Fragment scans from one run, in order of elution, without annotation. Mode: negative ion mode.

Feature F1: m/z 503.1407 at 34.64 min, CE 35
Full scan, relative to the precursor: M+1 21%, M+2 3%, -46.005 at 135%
ms2 = [(146.986,0.03),(221.064,0.04),(251.155,0.04),(265.203,0.06),(280.907,0.10),(323.368,0.04),(341.180,0.37),(347.392,0.03),(357.031,0.03),(383.075,0.11),(387.117,0.05),(406.920,0.03),(413.171,0.38),(416.869,0.16),(417.469,0.11),(435.172,0.03),(443.023,0.04),(457.209,1.00),(459.369,0.24),(465.388,0.03),(467.455,0.09),(473.348,0.05),(485.028,0.37)]

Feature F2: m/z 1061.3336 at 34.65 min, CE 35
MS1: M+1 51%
ms2 = [(616.354,1.00),(772.151,0.44),(802.461,0.28),(818.447,0.22),(869.501,0.32),(991.961,0.55)]

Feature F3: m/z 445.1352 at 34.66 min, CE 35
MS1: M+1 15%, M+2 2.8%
ms2 = [(156.863,0.09),(159.045,0.05),(160.994,0.32),(175.088,0.30),(269.177,0.53),(327.080,0.12),(383.174,0.24),(385.188,0.61),(409.189,0.25),(427.234,1.00)]

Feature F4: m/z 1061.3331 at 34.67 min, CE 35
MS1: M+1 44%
ms2 = [(565.479,0.65),(611.258,1.00),(719.470,0.22),(956.381,0.20),(979.124,0.34)]

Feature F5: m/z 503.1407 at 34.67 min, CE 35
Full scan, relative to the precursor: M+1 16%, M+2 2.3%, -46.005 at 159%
ms2 = [(193.247,0.05),(251.024,0.10),(253.232,0.05),(272.157,0.04),(275.224,0.04),(298.266,0.05),(319.164,0.06),(323.245,0.08),(331.200,0.05),(339.131,0.07),(340.185,0.06),(341.131,0.44),(371.124,0.04),(382.910,0.12),(395.123,0.05),(408.902,0.04),(410.997,0.10),(413.144,0.24),(416.966,0.13),(431.137,0.06),(443.239,0.09),(457.231,1.00),(459.403,0.17),(467.325,0.24),(473.328,0.06),(475.324,0.07),(485.132,0.87),(493.984,0.09)]

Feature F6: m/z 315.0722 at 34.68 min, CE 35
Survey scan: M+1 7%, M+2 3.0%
ms2 = [(134.931,0.03),(152.938,1.00)]

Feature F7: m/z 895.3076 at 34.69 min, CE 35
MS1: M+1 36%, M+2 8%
ms2 = [(405.124,0.14),(445.221,1.00),(859.464,0.03)]

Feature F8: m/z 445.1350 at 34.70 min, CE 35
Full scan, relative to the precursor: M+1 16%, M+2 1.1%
ms2 = [(157.116,0.12),(158.965,0.07),(161.058,0.23),(173.082,0.05),(175.081,0.30),(192.998,0.03),(251.060,0.04),(269.146,0.50),(309.103,0.03),(327.279,0.04),(337.226,0.04),(383.154,0.16),(385.214,0.87),(409.147,0.11),(427.163,1.00)]

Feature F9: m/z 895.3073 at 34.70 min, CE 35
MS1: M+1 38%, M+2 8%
ms2 = [(405.146,0.11),(445.203,1.00),(448.818,0.05)]

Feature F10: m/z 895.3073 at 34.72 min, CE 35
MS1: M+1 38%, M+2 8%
ms2 = [(266.981,0.06),(404.968,0.21),(406.177,0.14),(445.241,0.92),(446.201,1.00),(521.483,0.05),(852.084,0.06),(852.759,0.06)]

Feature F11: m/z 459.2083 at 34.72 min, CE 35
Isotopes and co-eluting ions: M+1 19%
ms2 = [(143.137,0.04),(146.958,0.19),(148.940,0.22),(162.972,1.00),(163.986,0.77),(165.150,0.32),(191.007,0.15),(204.966,0.12),(206.122,0.10),(207.017,0.06),(237.116,0.03),(251.003,0.07),(293.082,0.14),(310.881,0.09),(323.068,0.06),(325.018,0.06),(326.171,0.05),(327.311,0.04),(339.309,0.07),(383.168,0.03),(413.129,0.87),(415.323,0.04),(422.990,0.05),(441.032,0.11)]

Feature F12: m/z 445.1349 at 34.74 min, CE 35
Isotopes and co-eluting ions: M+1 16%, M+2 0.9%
ms2 = [(128.931,0.04),(156.973,0.12),(157.989,0.03),(159.019,0.04),(160.985,0.32),(162.079,0.06),(174.998,0.39),(176.034,0.10),(269.091,0.50),(270.118,0.28),(327.116,0.09),(328.233,0.08),(383.154,0.08),(384.244,0.19),(385.191,0.32),(386.148,0.38),(410.232,0.09),(427.118,0.46),(428.240,1.00)]

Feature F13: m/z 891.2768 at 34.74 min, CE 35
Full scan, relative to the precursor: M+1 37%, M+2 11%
ms2 = [(445.232,1.00)]

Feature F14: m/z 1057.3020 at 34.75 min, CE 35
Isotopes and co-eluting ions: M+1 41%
ms2 = [(627.191,0.63),(881.580,0.69),(905.448,0.93),(925.128,1.00)]

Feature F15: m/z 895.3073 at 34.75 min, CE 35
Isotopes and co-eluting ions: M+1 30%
ms2 = [(261.867,0.05),(346.390,0.14),(362.448,0.06),(405.300,0.21),(406.210,0.09),(414.354,0.08),(438.166,0.05),(445.326,0.87),(446.291,1.00),(448.524,0.04),(450.091,0.04),(467.269,0.05),(500.185,0.26),(520.331,0.10),(545.385,0.06),(623.332,0.24),(721.737,0.04),(764.585,0.09),(766.855,0.07),(795.987,0.12),(852.180,0.18),(877.940,0.10)]

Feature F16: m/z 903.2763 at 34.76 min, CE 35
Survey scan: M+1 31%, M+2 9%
ms2 = [(445.235,1.00),(463.224,0.07),(771.073,0.23),(816.201,0.28),(817.210,0.33),(821.607,0.27),(823.820,0.21),(859.565,0.29),(885.044,0.11)]

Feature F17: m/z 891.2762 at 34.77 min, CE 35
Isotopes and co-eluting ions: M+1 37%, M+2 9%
ms2 = [(445.248,1.00)]

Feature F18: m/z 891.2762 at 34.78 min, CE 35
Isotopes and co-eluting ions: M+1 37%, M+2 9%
ms2 = [(445.171,1.00),(446.319,1.00),(459.249,0.04),(510.685,0.04),(530.171,0.03),(567.886,0.04),(606.291,0.06),(716.222,0.10),(750.343,0.05),(774.351,0.03)]

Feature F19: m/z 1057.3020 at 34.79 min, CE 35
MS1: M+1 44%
ms2 = [(768.088,0.46),(918.601,1.00)]

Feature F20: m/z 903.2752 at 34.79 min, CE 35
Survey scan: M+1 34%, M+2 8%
ms2 = [(445.104,0.65),(456.954,0.22),(692.826,1.00)]

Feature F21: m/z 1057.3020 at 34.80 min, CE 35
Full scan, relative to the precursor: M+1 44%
ms2 = [(368.187,0.11),(445.405,1.00),(446.227,0.73),(957.341,0.24),(986.216,0.17),(1012.103,0.11),(1022.252,0.29),(1039.839,0.15)]

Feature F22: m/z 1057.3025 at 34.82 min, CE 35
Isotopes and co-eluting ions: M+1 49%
ms2 = [(445.128,0.38),(446.242,0.33),(646.549,0.30),(737.047,1.00),(998.382,0.15)]

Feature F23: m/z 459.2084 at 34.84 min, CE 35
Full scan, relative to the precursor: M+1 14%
ms2 = [(146.953,0.04),(163.062,1.00),(164.059,0.62),(165.008,0.33),(185.065,0.05),(205.019,0.16),(206.258,0.17),(294.979,0.10),(296.231,0.06),(315.243,0.04),(327.220,0.17),(339.268,0.03),(413.352,0.36),(441.510,0.09)]

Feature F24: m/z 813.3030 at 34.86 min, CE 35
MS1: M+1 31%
ms2 = [(335.017,0.33),(340.099,0.19),(367.366,0.18),(425.736,0.19),(427.144,0.81),(445.048,0.72),(471.191,0.38),(475.278,0.39),(558.378,0.30),(570.333,0.16),(596.921,0.16),(603.101,0.48),(607.561,0.41),(690.987,0.60),(723.176,1.00),(724.026,0.19),(725.432,0.16),(727.436,0.18),(751.278,0.15),(752.564,0.34),(753.183,0.23),(767.015,0.23),(769.063,0.24),(777.363,0.34),(794.818,0.41),(795.437,0.35)]

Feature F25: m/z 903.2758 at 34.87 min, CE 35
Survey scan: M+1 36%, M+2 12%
ms2 = [(330.215,0.38),(532.943,0.27),(634.591,0.29),(653.156,0.23),(742.082,0.18),(772.210,0.38),(860.208,1.00),(884.495,0.17),(887.475,0.68)]

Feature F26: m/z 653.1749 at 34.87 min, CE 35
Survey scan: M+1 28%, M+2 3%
ms2 = [(283.118,0.25),(567.024,0.03),(609.101,1.00)]

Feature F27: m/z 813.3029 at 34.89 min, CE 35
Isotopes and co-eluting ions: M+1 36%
ms2 = [(271.222,0.18),(308.349,0.19),(365.144,0.15),(444.992,0.55),(446.436,0.23),(457.385,0.15),(544.062,0.18),(551.445,0.33),(563.171,0.15),(568.404,0.21),(637.413,0.40),(651.433,0.20),(693.223,0.36),(698.541,0.18),(704.997,0.40),(711.257,0.49),(727.271,0.43),(735.239,0.23),(751.134,0.42),(765.343,0.15),(769.466,1.00),(782.549,0.19),(790.992,0.35),(794.987,0.81)]

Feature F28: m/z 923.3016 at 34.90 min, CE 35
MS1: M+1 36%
ms2 = [(572.106,1.00),(761.240,0.18)]

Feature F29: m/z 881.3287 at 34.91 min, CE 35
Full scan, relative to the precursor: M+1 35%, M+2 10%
ms2 = [(445.248,1.00),(574.327,0.05),(590.531,0.03),(801.030,0.08),(850.415,0.06),(859.115,0.12),(863.100,0.17)]

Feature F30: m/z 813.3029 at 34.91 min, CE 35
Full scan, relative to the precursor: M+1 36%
ms2 = [(299.234,0.09),(378.223,0.06),(395.346,0.06),(421.886,0.09),(446.063,0.05),(479.930,0.04),(510.988,0.05),(544.566,0.14),(568.271,0.18),(605.280,0.05),(615.206,0.07),(652.119,0.38),(660.314,0.22),(691.094,0.05),(699.310,0.34),(735.591,0.09),(736.326,0.08),(752.372,0.19),(770.221,0.13),(778.158,0.51),(780.220,0.09),(796.374,1.00)]

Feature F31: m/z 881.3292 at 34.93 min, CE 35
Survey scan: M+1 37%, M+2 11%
ms2 = [(445.232,1.00),(499.231,0.03),(554.369,0.06),(557.442,0.03),(565.229,0.03),(574.472,0.09),(645.957,0.09),(744.441,0.03),(752.448,0.04),(766.530,0.07),(797.301,0.03),(837.246,0.11),(849.896,0.15),(858.599,0.12),(863.364,0.19)]

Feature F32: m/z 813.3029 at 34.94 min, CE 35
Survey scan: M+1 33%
ms2 = [(269.248,0.05),(337.082,0.07),(428.396,0.10),(446.500,0.13),(467.019,0.03),(500.380,0.06),(527.890,0.04),(528.588,0.05),(550.717,0.07),(568.489,0.11),(573.239,0.05),(628.248,0.11),(647.207,0.11),(652.053,0.04),(666.277,0.04),(676.207,0.05),(681.525,0.11),(685.196,0.13),(695.080,0.04),(697.376,0.05),(698.988,0.05),(699.629,0.21),(704.462,0.05),(707.357,0.06),(724.169,0.09),(752.203,0.05),(780.027,0.09),(796.376,1.00)]

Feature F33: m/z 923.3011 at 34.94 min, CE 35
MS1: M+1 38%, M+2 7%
ms2 = [(743.508,1.00)]

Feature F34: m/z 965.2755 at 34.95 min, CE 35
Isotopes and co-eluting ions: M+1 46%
ms2 = [(445.272,0.57),(455.964,0.34),(694.201,0.41),(789.318,0.31),(876.914,1.00),(907.923,0.72),(913.328,0.44),(921.449,0.61),(947.606,0.79)]

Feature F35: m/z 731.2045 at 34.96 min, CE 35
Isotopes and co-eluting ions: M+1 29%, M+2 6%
ms2 = [(285.087,0.11),(397.306,0.13),(445.284,1.00),(447.496,0.08),(463.247,0.05),(481.216,0.10),(499.352,0.07),(508.941,0.07),(523.111,0.05),(555.347,0.59),(569.131,0.06),(581.093,0.17),(585.118,0.16),(616.967,0.11),(639.440,0.40),(651.084,0.07),(670.565,0.25),(686.224,0.40),(693.159,0.10),(712.080,0.04),(712.792,0.06),(713.444,0.26)]

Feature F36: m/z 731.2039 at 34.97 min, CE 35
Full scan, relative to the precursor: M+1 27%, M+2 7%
ms2 = [(271.254,0.05),(285.021,0.09),(389.207,0.23),(425.369,0.08),(445.444,0.48),(500.004,0.17),(504.957,0.16),(535.370,0.05),(540.427,0.37),(555.186,0.18),(571.059,0.21),(579.219,0.10),(607.496,0.06),(609.173,0.08),(614.518,0.06),(639.397,0.22),(643.464,0.30),(669.285,0.17),(685.019,0.21),(687.760,0.16),(711.458,0.22),(712.763,1.00),(713.447,0.63),(714.582,0.13)]

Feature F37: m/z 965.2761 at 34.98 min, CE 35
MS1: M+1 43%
ms2 = [(659.251,0.24),(695.477,0.47),(789.207,0.67),(897.298,1.00),(905.033,0.42),(911.620,0.34),(929.153,0.27)]

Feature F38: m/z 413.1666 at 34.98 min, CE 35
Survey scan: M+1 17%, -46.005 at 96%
ms2 = [(160.933,0.12),(233.929,0.16),(251.128,0.38),(268.219,0.23),(297.248,0.36),(367.135,0.14),(395.088,1.00)]

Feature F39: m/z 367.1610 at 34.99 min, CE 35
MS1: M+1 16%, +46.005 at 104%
ms2 = [(161.035,0.10),(235.088,1.00)]

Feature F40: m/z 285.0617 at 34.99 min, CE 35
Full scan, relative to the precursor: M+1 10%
ms2 = [(108.983,0.06),(151.102,0.03),(152.065,0.29),(152.972,1.00),(163.154,0.03),(165.017,0.06),(225.111,0.03)]

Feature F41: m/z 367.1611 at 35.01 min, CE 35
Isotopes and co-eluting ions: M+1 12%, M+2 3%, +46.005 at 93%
ms2 = [(160.951,0.11),(235.157,1.00),(293.173,0.03)]

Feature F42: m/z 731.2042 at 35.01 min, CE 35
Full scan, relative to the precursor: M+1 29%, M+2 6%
ms2 = [(346.052,0.29),(417.168,0.35),(436.209,0.27),(445.115,0.98),(492.416,0.22),(498.958,0.43),(556.200,0.37),(594.440,0.21),(604.041,0.19),(615.389,0.79),(639.259,0.65),(645.686,0.26),(682.399,0.15),(685.901,0.78),(713.876,1.00)]

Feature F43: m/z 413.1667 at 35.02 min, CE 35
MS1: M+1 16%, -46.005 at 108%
ms2 = [(252.132,0.19),(321.224,0.11),(367.283,1.00),(368.965,0.16)]

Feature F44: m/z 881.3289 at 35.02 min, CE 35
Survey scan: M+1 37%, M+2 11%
ms2 = [(305.877,0.10),(375.840,0.16),(414.078,0.21),(422.158,0.16),(435.260,0.07),(445.300,0.98),(446.310,1.00),(499.067,0.14),(514.234,0.30),(525.567,0.15),(575.421,0.14),(578.399,0.22),(593.789,0.19),(611.237,0.08),(613.492,0.16),(620.203,0.10),(700.218,0.08),(702.377,0.09),(706.487,0.09),(707.293,0.39),(753.052,0.08),(784.024,0.10),(786.787,0.43),(788.205,0.09),(794.344,0.31),(838.363,0.07),(859.942,0.28),(863.949,0.23)]

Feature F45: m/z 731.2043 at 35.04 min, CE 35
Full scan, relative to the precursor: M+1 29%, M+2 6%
ms2 = [(263.303,0.25),(286.034,0.27),(306.155,0.46),(402.382,0.27),(445.321,0.85),(463.386,0.41),(470.558,0.19),(481.302,0.69),(489.212,0.27),(532.467,0.39),(559.434,0.20),(576.483,0.81),(584.620,1.00),(667.239,0.19),(688.418,1.00),(696.581,0.45)]

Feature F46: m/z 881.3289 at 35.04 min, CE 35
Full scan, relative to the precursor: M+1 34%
ms2 = [(251.043,0.16),(281.255,0.34),(415.300,0.09),(434.358,0.25),(445.230,1.00),(446.220,0.31),(490.785,0.07),(584.407,0.17),(594.324,0.07),(596.298,0.26),(644.836,0.08),(662.324,0.26),(706.824,0.22),(761.207,0.14),(767.205,0.52),(822.158,0.10),(838.199,0.60)]

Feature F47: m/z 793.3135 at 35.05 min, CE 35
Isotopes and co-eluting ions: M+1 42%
ms2 = [(259.272,0.18),(407.426,0.19),(498.871,0.13),(507.200,0.21),(508.140,0.08),(523.347,1.00),(594.237,0.11),(617.230,0.29),(629.278,0.22),(631.271,0.16),(673.326,0.16),(749.172,0.09),(760.710,0.36),(775.481,0.08)]

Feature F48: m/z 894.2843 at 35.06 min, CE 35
ms2 = [(446.957,1.00),(448.120,0.06),(534.246,0.09),(562.314,0.06),(718.148,0.09),(831.716,0.07)]

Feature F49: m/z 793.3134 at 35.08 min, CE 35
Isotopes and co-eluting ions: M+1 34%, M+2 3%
ms2 = [(407.008,0.21),(434.365,0.33),(489.394,0.24),(505.177,0.22),(523.224,1.00),(617.309,0.39),(775.435,0.86)]

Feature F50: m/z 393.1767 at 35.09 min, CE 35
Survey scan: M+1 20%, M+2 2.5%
ms2 = [(143.121,0.46),(157.103,0.14),(160.847,0.14),(178.996,0.64),(277.094,0.08),(305.118,0.18),(321.121,0.12),(347.372,0.59),(357.223,0.18),(363.371,0.13),(375.408,1.00)]

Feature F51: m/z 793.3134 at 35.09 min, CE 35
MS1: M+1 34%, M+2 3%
ms2 = [(382.126,0.59),(447.201,0.30),(524.151,0.57),(592.085,0.48),(617.377,0.92),(619.132,0.34),(632.255,1.00),(645.502,0.30),(672.106,0.66),(760.120,0.74)]

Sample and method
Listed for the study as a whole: Petroselinum crispum, blank sample
Instrument: LTQ-FT (Thermo Fisher Scientific)
Sample: tissue: shoot; cultivar: Paramount; treatment: greenhouse grown; organism: Petroselinum crispum
Study: LC-MS analysis of parsley
